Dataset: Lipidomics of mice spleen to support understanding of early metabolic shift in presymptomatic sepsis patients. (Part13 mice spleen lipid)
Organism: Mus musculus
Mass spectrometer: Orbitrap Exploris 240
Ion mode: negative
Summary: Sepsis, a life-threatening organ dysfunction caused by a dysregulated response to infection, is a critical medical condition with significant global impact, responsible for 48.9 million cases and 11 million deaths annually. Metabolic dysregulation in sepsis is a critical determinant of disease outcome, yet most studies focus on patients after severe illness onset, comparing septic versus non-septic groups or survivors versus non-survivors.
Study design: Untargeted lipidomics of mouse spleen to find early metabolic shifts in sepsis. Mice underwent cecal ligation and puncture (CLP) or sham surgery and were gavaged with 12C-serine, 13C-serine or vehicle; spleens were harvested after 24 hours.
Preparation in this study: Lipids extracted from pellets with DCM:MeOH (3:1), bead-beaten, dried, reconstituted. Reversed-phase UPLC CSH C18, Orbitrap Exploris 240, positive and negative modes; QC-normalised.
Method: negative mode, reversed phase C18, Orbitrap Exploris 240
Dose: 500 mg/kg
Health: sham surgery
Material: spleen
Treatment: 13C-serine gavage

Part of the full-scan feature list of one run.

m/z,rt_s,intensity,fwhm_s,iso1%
239.060,176,5.1e6,4,-
645.130,176,4.0e6,5,51
202.079,176,3.0e6,5,17
387.097,176,2.5e6,4,28
297.047,176,2.4e6,4,-
223.028,176,2.3e6,5,-
681.155,176,1.2e6,4,-
682.157,176,8.6e5,4,59
744.047,177,6.0e6,8,-
482.166,181,2.8e6,4,27
492.195,181,1.0e6,5,26
595.101,182,1.8e6,3,50
206.973,186,2.1e6,45,-
518.142,186,1.7e6,2,27
482.166,187,2.8e6,3,24
595.101,187,1.0e6,3,48
723.595,189,2.2e7,3,43
722.598,189,5.1e6,3,-
393.277,189,3.4e6,3,22
311.169,189,2.4e6,5,20
325.184,189,2.3e6,5,21
421.226,189,1.6e6,5,21
339.200,189,1.3e6,5,21
808.572,189,9.9e5,5,39
457.226,189,9.5e5,3,38
297.153,189,9.5e5,5,22
473.270,189,2.2e6,7,26
671.099,191,1.4e6,5,62
641.107,191,2.2e6,4,57
482.166,192,3.4e6,3,24
518.143,193,2.1e6,4,26
521.083,194,6.4e6,3,45
725.125,194,3.2e6,4,58
581.140,194,2.0e6,8,59
665.136,194,9.2e5,3,58
611.133,195,2.3e6,3,51
647.109,195,2.1e6,4,58
700.020,195,1.3e6,3,61
681.096,195,9.7e5,3,57
535.135,195,2.7e6,4,51
202.079,195,2.0e6,4,12
445.084,196,2.8e7,3,41
651.103,196,1.3e7,4,52
670.028,196,1.0e7,4,53
659.999,196,4.4e6,4,57
680.057,196,4.1e6,4,55
571.111,196,3.5e6,3,45
663.994,196,1.8e6,4,35
521.083,207,1.1e7,3,47
725.125,207,4.6e6,5,64
611.133,207,3.3e6,3,54
202.079,207,1.2e6,5,13
727.098,208,6.6e6,4,64
746.026,208,5.7e6,4,55
735.997,208,4.6e6,4,53
756.055,208,2.1e6,4,64
647.109,208,1.7e6,4,62
674.128,208,1.3e6,4,63
810.034,223,6.0e6,8,55
808.037,223,5.1e6,8,70
820.064,223,4.1e6,7,52
846.011,223,9.1e5,8,66
799.141,224,1.6e7,7,66
828.095,224,2.5e6,6,62
313.078,224,2.6e7,3,22
223.028,224,7.7e6,3,-
202.079,224,4.1e6,5,11
755.174,224,2.0e6,4,76
241.056,224,1.7e6,3,-
203.087,224,1.4e6,4,-
1456.240,224,1.3e6,5,134
1437.316,224,1.2e6,5,128
746.167,224,9.8e5,5,53
729.177,225,4.8e7,3,66
239.060,225,1.8e7,3,-
387.097,225,1.2e7,3,32
719.149,225,6.7e6,5,68
240.058,225,2.2e6,4,-
1420.264,225,2.1e6,4,105
297.047,225,2.1e6,3,-
224.027,225,8.5e5,3,-
519.103,226,4.5e6,5,45
818.065,226,4.4e6,7,69
813.032,227,1.4e6,8,-
725.121,228,1.3e6,4,63
744.047,228,1.0e6,4,50
206.973,236,1.8e6,56,-
444.106,242,1.3e6,5,22
595.101,242,7.3e6,4,56
817.502,243,9.4e5,5,52
799.142,246,1.6e6,7,67
818.065,247,1.2e6,5,68
758.080,249,9.5e5,5,59
739.156,250,2.2e6,4,56
748.052,250,1.6e6,4,53
793.502,257,1.5e6,5,46
914.009,262,1.2e6,7,74
905.113,262,1.0e6,7,75
916.007,264,1.4e6,7,62
743.139,264,5.4e6,7,73
769.502,265,2.4e6,5,44
671.099,265,1.8e6,9,65
202.079,265,1.0e6,6,12
755.096,267,6.6e6,5,59
763.992,267,4.2e6,5,60
774.021,267,2.7e6,5,57
727.101,267,1.2e6,5,57
753.964,267,9.8e5,5,65
767.988,267,2.0e6,5,41
755.961,267,1.3e6,5,58
564.344,270,1.1e6,5,40
873.159,285,1.1e7,8,75
902.114,285,1.8e6,7,75
803.196,285,5.6e7,5,75
239.060,285,4.4e7,5,-
223.028,285,1.7e7,5,-
313.078,285,8.4e6,5,21
793.168,285,7.2e6,5,71
240.059,285,5.3e6,5,8
387.097,285,5.0e6,5,33
202.079,285,4.3e6,5,12
224.027,285,2.4e6,4,9
877.157,285,1.9e6,8,40
829.193,285,1.6e6,5,73
203.087,285,1.2e6,5,-
241.056,286,4.4e6,5,-
820.186,286,1.8e6,5,61
225.025,286,1.6e6,5,-
904.112,287,1.1e6,8,-
875.158,287,7.8e6,8,45
884.053,289,5.9e6,10,64
882.055,289,4.7e6,10,75
892.084,289,4.0e6,9,76
920.029,289,1.0e6,10,65
819.517,291,8.6e5,5,50
789.144,296,7.4e6,5,67
671.099,296,4.9e6,5,67
743.139,296,4.7e6,5,71
916.007,296,2.9e6,5,61
905.113,296,2.5e6,5,70
914.009,296,2.4e6,5,73
905.978,296,9.7e5,5,64
924.037,296,1.3e6,5,75
695.130,309,4.6e6,6,54
714.054,309,2.7e6,6,61
704.026,309,2.3e6,6,53
795.518,309,1.1e6,5,55
724.083,310,9.7e5,5,60
202.079,317,1.9e6,6,9
878.032,318,5.0e6,6,72
857.131,318,4.8e6,6,69
859.109,318,4.1e6,6,74
806.134,318,3.9e6,5,67
870.001,318,3.3e6,5,61
868.003,318,2.8e6,5,74
743.139,318,2.7e7,5,71
779.115,318,4.5e6,5,70
888.061,318,1.2e6,6,87
771.517,320,3.3e6,5,46
822.070,325,2.2e6,6,62
813.174,325,2.6e6,5,68
893.155,325,1.1e6,5,82
832.099,325,1.1e6,5,66
814.040,325,9.6e5,5,53
857.518,332,2.6e6,5,51
743.139,333,4.2e6,5,71
857.132,333,1.1e6,5,75
878.032,333,2.7e6,5,71
859.105,333,2.6e6,5,74
870.001,333,1.6e6,5,58
868.004,333,1.4e6,5,72
883.533,341,1.6e6,7,54
206.973,343,1.9e6,77,-
893.155,350,1.9e6,6,84
1028.049,350,1.0e6,6,83
1009.125,351,9.9e5,7,85
769.148,353,1.1e6,5,64
778.044,353,8.8e5,6,57
789.144,358,3.5e6,6,68
743.139,358,3.3e6,5,72
878.032,358,2.5e6,7,72
857.131,358,2.4e6,7,74
859.104,359,2.7e6,5,75
870.001,359,2.7e6,6,61
868.003,359,2.2e6,6,73
779.115,359,1.4e6,7,74
800.544,359,9.5e5,12,53
854.042,364,1.3e6,4,63
864.070,364,8.9e5,4,64
797.165,365,2.5e6,5,69
845.146,365,1.6e6,5,66
746.168,365,9.8e5,5,58
786.507,365,9.1e5,9,45
850.560,366,3.2e6,7,48
719.148,366,9.0e5,5,58
729.177,367,1.9e7,6,67
966.103,367,3.8e6,11,89
521.082,367,2.8e6,6,43
969.101,367,2.5e6,11,-
611.133,367,2.1e6,6,55
